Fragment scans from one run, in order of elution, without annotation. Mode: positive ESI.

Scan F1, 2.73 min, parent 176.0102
<pre>
(73.100,43)
(73.892,46)
(77.002,124)
(79.019,30)
(85.965,50)
(86.005,244)
(86.994,119)
(95.009,999)
(95.998,45)
(99.004,27)
(99.995,35)
(102.952,29)
(104.013,152)
(107.001,61)
(116.006,274)
(117.005,94)
(118.002,46)
(125.006,64)
(137.001,40)
(146.008,321)
</pre>

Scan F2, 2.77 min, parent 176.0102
<pre>
(76.998,33)
(86.005,280)
(86.994,111)
(88.001,33)
(95.010,999)
(95.108,23)
(96.003,170)
(102.951,22)
(104.015,285)
(105.016,28)
(107.002,104)
(108.013,38)
(116.007,263)
(125.011,132)
(136.961,24)
(136.996,63)
(146.008,142)
</pre>

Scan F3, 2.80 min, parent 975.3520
<pre>
(75.045,29)
(85.031,26)
(103.056,25)
(107.051,154)
(131.050,999)
(132.052,132)
(169.054,30)
(173.060,52)
(193.050,51)
(235.063,31)
(259.099,122)
(277.108,484)
(278.112,45)
(299.095,30)
(311.096,24)
(341.105,49)
(353.104,33)
(367.121,56)
(383.120,25)
(385.130,32)
(401.135,22)
(403.138,34)
(423.167,27)
(427.143,27)
(437.130,21)
(499.159,48)
(517.172,54)
(551.196,140)
(552.199,23)
(575.185,23)
(593.197,33)
(665.223,54)
(683.238,128)
(684.244,20)
</pre>

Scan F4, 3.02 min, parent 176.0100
<pre>
(76.999,199)
(77.990,46)
(85.909,44)
(86.004,442)
(86.117,50)
(86.997,122)
(87.921,59)
(89.987,47)
(95.009,999)
(96.006,195)
(97.998,89)
(99.990,58)
(104.015,515)
(105.010,57)
(107.005,33)
(108.093,22)
(108.996,39)
(116.006,692)
(117.005,61)
(125.012,99)
(138.974,40)
(145.990,50)
(146.010,115)
(147.010,56)
</pre>

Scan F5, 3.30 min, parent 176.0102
<pre>
(78.989,128)
(86.002,661)
(89.094,46)
(91.095,43)
(95.009,999)
(97.996,80)
(104.017,666)
(109.985,93)
(116.007,439)
(117.004,45)
(118.001,217)
(125.013,140)
(127.020,41)
(136.995,76)
(140.969,44)
(146.008,116)
(150.004,73)
</pre>

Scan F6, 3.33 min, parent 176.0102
<pre>
(76.997,104)
(77.988,24)
(86.005,190)
(86.993,99)
(90.001,26)
(95.010,999)
(96.004,106)
(96.997,33)
(97.996,36)
(104.016,284)
(107.003,66)
(109.024,30)
(116.006,375)
(116.994,69)
(118.001,23)
(125.013,85)
(136.999,29)
(146.009,161)
(156.937,24)
</pre>

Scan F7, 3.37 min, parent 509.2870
<pre>
(94.078,30)
(102.055,37)
(109.105,30)
(121.069,33)
(130.056,46)
(132.102,40)
(146.044,32)
(154.062,38)
(165.078,34)
(173.091,33)
(174.092,59)
(176.074,33)
(189.089,67)
(191.069,61)
(202.121,77)
(204.112,34)
(205.087,100)
(206.088,50)
(211.106,121)
(219.122,50)
(221.121,105)
(223.116,32)
(225.125,77)
(232.137,40)
(236.128,118)
(247.127,42)
(248.131,157)
(271.127,53)
(290.125,34)
(322.168,62)
(449.231,29)
(465.213,70)
(480.242,68)
(481.260,274)
(491.276,120)
(509.288,999)
</pre>

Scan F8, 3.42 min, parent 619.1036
<pre>
(152.993,26)
(195.032,76)
(213.043,49)
(221.014,96)
(231.054,109)
(239.024,294)
(240.030,48)
(241.039,61)
(245.031,37)
(249.036,26)
(254.046,31)
(257.033,422)
(273.045,25)
(275.044,485)
(281.014,20)
(291.052,96)
(297.078,21)
(299.027,232)
(317.039,999)
(318.042,62)
(319.031,24)
(335.047,508)
(336.049,41)
(359.078,44)
(377.040,395)
(378.039,64)
(385.067,95)
(395.051,111)
(403.070,220)
(421.083,214)
(422.085,38)
(462.996,20)
(463.073,214)
(464.088,27)
(481.089,49)
(541.099,29)
</pre>

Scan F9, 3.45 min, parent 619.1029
<pre>
(134.986,36)
(152.990,44)
(177.030,57)
(195.035,125)
(213.047,37)
(221.018,98)
(231.055,105)
(238.980,30)
(239.020,143)
(243.060,29)
(243.113,36)
(257.033,539)
(273.045,32)
(275.043,396)
(276.051,62)
(281.013,32)
(286.079,28)
(291.059,114)
(299.027,408)
(300.036,37)
(315.099,63)
(317.039,999)
(318.039,87)
(335.049,399)
(367.053,52)
(377.042,303)
(378.045,81)
(385.062,157)
(395.051,118)
(396.077,35)
(403.072,166)
(421.085,170)
(463.075,267)
(481.084,88)
(499.104,70)
(541.092,57)
</pre>

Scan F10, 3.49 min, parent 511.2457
<pre>
(135.113,41)
(137.096,62)
(151.076,163)
(153.054,40)
(168.077,267)
(181.079,52)
(182.062,82)
(183.104,96)
(188.081,56)
(189.092,75)
(192.065,52)
(192.954,45)
(194.106,43)
(195.100,55)
(204.080,43)
(205.086,78)
(206.092,45)
(208.143,59)
(210.146,42)
(217.125,45)
(220.095,56)
(221.122,79)
(224.142,113)
(236.131,198)
(245.117,43)
(246.117,46)
(247.158,55)
(414.229,120)
(437.211,37)
(452.169,71)
(455.185,108)
(456.177,56)
(470.185,175)
(471.187,39)
(483.214,224)
(511.246,999)
</pre>

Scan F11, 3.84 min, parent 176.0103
<pre>
(76.998,202)
(86.004,505)
(86.997,105)
(94.888,90)
(95.009,999)
(95.046,131)
(95.112,76)
(96.008,251)
(96.945,84)
(98.985,98)
(101.011,83)
(104.015,502)
(115.882,51)
(116.006,534)
(118.945,65)
(125.012,78)
(146.009,430)
</pre>

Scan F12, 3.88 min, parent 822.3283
<pre>
(277.091,28)
(293.046,74)
(311.066,36)
(319.097,25)
(337.121,21)
(347.022,22)
(347.093,392)
(348.103,87)
(349.111,125)
(365.102,36)
(403.156,999)
(404.158,194)
(405.167,36)
</pre>

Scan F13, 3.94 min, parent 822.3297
<pre>
(293.045,61)
(311.059,22)
(347.094,349)
(348.095,59)
(349.108,179)
(403.157,999)
(404.160,197)
(405.169,43)
(425.136,47)
</pre>

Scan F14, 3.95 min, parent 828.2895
<pre>
(141.073,22)
(275.130,39)
(293.043,192)
(294.048,55)
(311.053,43)
(349.107,528)
(350.113,287)
(351.117,36)
(363.167,29)
(371.094,81)
(372.096,34)
(404.154,40)
(405.175,108)
(406.181,96)
(407.131,34)
(423.186,56)
(425.138,999)
(426.143,208)
(427.154,372)
(428.163,43)
</pre>

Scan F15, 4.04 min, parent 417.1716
<pre>
(91.043,116)
(136.043,141)
(164.078,116)
(171.042,107)
(191.051,87)
(191.086,130)
(194.074,100)
(205.103,211)
(215.090,90)
(218.074,210)
(231.113,134)
(233.103,103)
(237.127,99)
(239.070,133)
(245.094,107)
(247.078,100)
(253.088,102)
(261.094,360)
(263.068,99)
(265.119,95)
(275.070,97)
(276.078,108)
(289.891,91)
(301.082,92)
(317.085,195)
(317.123,87)
(329.075,157)
(331.062,110)
(332.100,133)
(343.106,89)
(359.125,148)
(360.113,102)
(361.108,999)
(369.105,141)
(389.178,316)
(417.168,345)
</pre>

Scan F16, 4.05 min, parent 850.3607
<pre>
(233.097,21)
(261.093,36)
(319.060,25)
(321.115,34)
(329.079,70)
(331.102,38)
(343.097,21)
(361.108,634)
(362.110,212)
(363.114,21)
(369.115,23)
(373.150,30)
(385.151,25)
(389.173,115)
(399.166,42)
(417.093,28)
(417.171,999)
(418.134,38)
(418.174,222)
(419.187,40)
(425.143,25)
(427.147,25)
(807.991,38)
</pre>

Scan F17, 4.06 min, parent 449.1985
<pre>
(107.051,50)
(109.097,60)
(171.044,50)
(182.035,111)
(245.093,68)
(258.067,57)
(262.071,72)
(263.070,102)
(275.103,50)
(279.007,38)
(282.833,36)
(288.109,36)
(293.038,50)
(301.084,120)
(303.096,63)
(306.052,40)
(313.063,57)
(318.088,97)
(329.081,219)
(331.066,198)
(336.135,48)
(338.262,67)
(341.118,41)
(344.099,35)
(345.067,63)
(346.085,96)
(349.116,40)
(361.106,999)
(362.113,236)
(367.102,58)
(370.680,68)
(375.160,122)
(381.142,55)
(417.171,127)
(418.167,139)
(449.203,301)
</pre>

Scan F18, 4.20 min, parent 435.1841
<pre>
(81.066,32)
(109.100,28)
(115.055,35)
(137.134,29)
(145.068,40)
(149.059,28)
(171.044,80)
(179.079,23)
(193.124,25)
(195.120,26)
(199.038,26)
(202.075,27)
(205.101,25)
(217.103,28)
(221.059,21)
(223.114,81)
(249.058,31)
(251.108,33)
(257.050,21)
(274.097,20)
(276.080,49)
(277.053,34)
(277.088,38)
(278.056,22)
(291.068,36)
(291.106,21)
(293.045,57)
(294.049,22)
(319.097,97)
(329.086,29)
(337.113,26)
(347.094,620)
(348.094,78)
(375.159,21)
(403.154,999)
(404.157,221)
</pre>

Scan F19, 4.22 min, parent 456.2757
<pre>
(103.056,61)
(107.046,43)
(130.067,222)
(149.060,45)
(159.084,40)
(168.076,45)
(179.063,38)
(183.097,49)
(187.077,51)
(189.093,90)
(191.109,38)
(192.065,38)
(193.079,50)
(205.088,152)
(206.093,81)
(207.092,53)
(207.137,45)
(208.136,42)
(218.117,74)
(221.118,138)
(232.136,49)
(236.127,121)
(248.126,39)
(296.165,70)
(312.196,38)
(340.186,36)
(386.202,38)
(400.214,144)
(400.259,72)
(412.211,91)
(427.234,36)
(428.244,393)
(429.252,154)
(438.264,93)
(439.275,61)
(456.274,999)
</pre>

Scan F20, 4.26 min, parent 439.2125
<pre>
(91.056,56)
(121.066,999)
(122.069,68)
(165.019,51)
(183.026,44)
(221.082,150)
(222.088,24)
(253.050,130)
(254.062,52)
(271.056,53)
(277.145,67)
(306.079,21)
(309.113,273)
(310.123,24)
(351.125,212)
(365.172,44)
(371.154,31)
(383.158,49)
(421.355,22)
</pre>

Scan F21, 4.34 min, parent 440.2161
<pre>
(124.084,999)
(125.088,66)
(219.067,24)
(239.109,23)
(275.130,292)
(276.134,42)
(301.113,24)
(307.096,73)
(308.098,35)
(363.163,238)
(364.163,46)
(405.175,102)
(406.174,32)
(440.217,34)
</pre>

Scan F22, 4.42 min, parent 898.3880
<pre>
(124.085,168)
(125.086,32)
(275.130,58)
(276.132,48)
(281.079,157)
(296.102,134)
(297.114,25)
(363.167,30)
(364.169,32)
(405.176,40)
(406.176,31)
(427.154,26)
(440.216,104)
(441.220,102)
(442.223,23)
(459.183,933)
(460.186,236)
(461.190,100)
(462.200,999)
(463.202,252)
</pre>

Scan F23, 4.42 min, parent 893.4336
<pre>
(121.066,630)
(122.068,92)
(124.085,702)
(125.089,27)
(163.079,29)
(275.131,918)
(276.133,90)
(281.081,27)
(296.104,101)
(301.112,75)
(307.098,63)
(327.124,23)
(363.163,544)
(364.166,106)
(405.105,45)
(405.172,489)
(406.176,133)
(437.199,753)
(438.201,148)
(439.209,33)
(440.219,697)
(441.224,113)
(459.183,999)
(460.177,30)
</pre>

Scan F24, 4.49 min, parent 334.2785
<pre>
(79.024,474)
(83.076,59)
(88.073,49)
(102.093,66)
(109.103,33)
(125.073,40)
(139.017,46)
(144.144,28)
(152.984,34)
(167.062,40)
(177.954,98)
(208.996,23)
(256.266,999)
(257.272,170)
(257.984,44)
</pre>

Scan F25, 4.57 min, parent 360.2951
<pre>
(79.022,999)
(79.055,24)
(83.087,115)
(93.070,92)
(95.088,29)
(97.064,43)
(97.103,73)
(107.087,79)
(109.104,29)
(111.079,22)
(111.111,33)
(114.095,65)
(121.106,43)
(125.099,54)
(125.134,38)
(135.120,24)
(149.132,154)
(153.124,24)
(170.157,26)
(177.164,39)
(178.166,37)
(181.194,50)
(184.170,28)
(212.190,45)
(247.244,66)
(264.273,27)
(265.254,168)
(282.282,575)
(283.283,46)
</pre>

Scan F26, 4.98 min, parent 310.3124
<pre>
(72.032,43)
(72.045,171)
(100.079,98)
(109.099,27)
(114.092,27)
(116.108,32)
(128.112,21)
(141.068,40)
(142.127,59)
(145.065,38)
(156.138,26)
(226.219,49)
(254.176,23)
(254.252,23)
(268.306,20)
(310.313,999)
</pre>

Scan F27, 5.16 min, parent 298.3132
<pre>
(154.973,95)
(157.098,46)
(169.101,71)
(172.167,60)
(203.107,65)
(217.118,92)
(221.072,185)
(245.121,110)
(298.312,999)
</pre>

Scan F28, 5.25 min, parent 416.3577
<pre>
(79.022,999)
(80.024,55)
(81.020,24)
(81.074,23)
(83.087,107)
(86.060,21)
(93.071,30)
(95.086,69)
(97.066,34)
(97.102,63)
(100.077,27)
(107.087,28)
(121.101,34)
(135.116,57)
(149.133,35)
(184.171,27)
(282.282,21)
(303.307,88)
(321.317,151)
(322.315,42)
(338.344,605)
(339.347,111)
</pre>

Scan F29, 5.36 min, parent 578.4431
<pre>
(72.090,12)
(79.062,19)
(83.078,11)
(85.102,10)
(97.100,10)
(98.061,10)
(119.088,9)
(133.100,19)
(143.055,11)
(145.104,47)
(149.089,9)
(154.971,10)
(157.102,39)
(159.085,13)
(185.096,23)
(193.125,12)
(194.132,11)
(201.128,12)
(203.108,34)
(217.122,29)
(227.108,38)
(280.259,15)
(280.308,10)
(282.317,272)
(283.318,46)
(298.312,161)
(299.319,39)
(309.160,18)
(324.328,24)
(336.305,11)
(336.327,12)
(498.438,12)
(550.449,11)
(572.896,10)
(576.692,13)
(578.445,999)
</pre>

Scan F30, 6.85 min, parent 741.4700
<pre>
(135.972,27)
(147.118,68)
(148.119,21)
(251.040,51)
(307.106,43)
(310.347,21)
(327.077,326)
(328.093,49)
(330.340,26)
(366.384,22)
(383.139,294)
(384.148,57)
(386.261,31)
(435.762,30)
(439.206,631)
(440.207,114)
(440.970,28)
(441.209,25)
(495.184,23)
(495.269,782)
(496.270,135)
(497.254,21)
(533.996,28)
(551.329,565)
(552.331,141)
(553.339,44)
(607.165,31)
(607.314,28)
(607.388,809)
(608.399,230)
(609.160,24)
(663.185,24)
(663.455,999)
(664.361,29)
(664.455,325)
(685.438,63)
</pre>

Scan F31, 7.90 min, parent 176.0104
<pre>
(76.998,91)
(77.988,48)
(78.992,26)
(86.003,559)
(86.995,77)
(95.009,999)
(96.001,173)
(97.993,32)
(103.991,26)
(104.014,393)
(107.001,66)
(107.997,21)
(116.006,476)
(116.994,33)
(118.001,50)
(125.011,185)
(146.006,120)
</pre>

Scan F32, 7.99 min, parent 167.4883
<pre>
(87.024,114)
(87.906,63)
(87.998,72)
(88.019,105)
(90.998,127)
(91.988,114)
(94.085,54)
(100.002,999)
(100.107,180)
(101.005,96)
(101.974,66)
(102.000,827)
(108.019,530)
(109.009,434)
(112.005,111)
(120.982,97)
(137.010,129)
(140.915,74)
(152.002,82)
(152.997,100)
(155.024,109)
(165.945,256)
</pre>

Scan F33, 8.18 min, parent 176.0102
<pre>
(76.999,161)
(77.990,49)
(79.018,26)
(85.902,22)
(86.004,439)
(88.000,36)
(89.996,33)
(91.985,41)
(95.010,999)
(95.999,128)
(96.997,29)
(99.004,43)
(104.014,252)
(105.011,39)
(107.000,107)
(107.992,29)
(116.006,487)
(116.990,43)
(118.991,61)
(125.007,125)
(138.976,46)
(146.008,172)
</pre>

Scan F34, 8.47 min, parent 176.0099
<pre>
(69.980,51)
(76.932,53)
(77.005,27)
(85.982,43)
(86.004,263)
(86.995,74)
(95.009,999)
(96.000,84)
(99.009,40)
(101.011,62)
(102.942,46)
(104.015,225)
(107.001,56)
(108.015,44)
(116.007,215)
(118.002,71)
(125.009,51)
(126.010,29)
(146.008,50)
</pre>

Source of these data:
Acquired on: Maxis II HD Bruker q-TOF
Run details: run type: standard
Data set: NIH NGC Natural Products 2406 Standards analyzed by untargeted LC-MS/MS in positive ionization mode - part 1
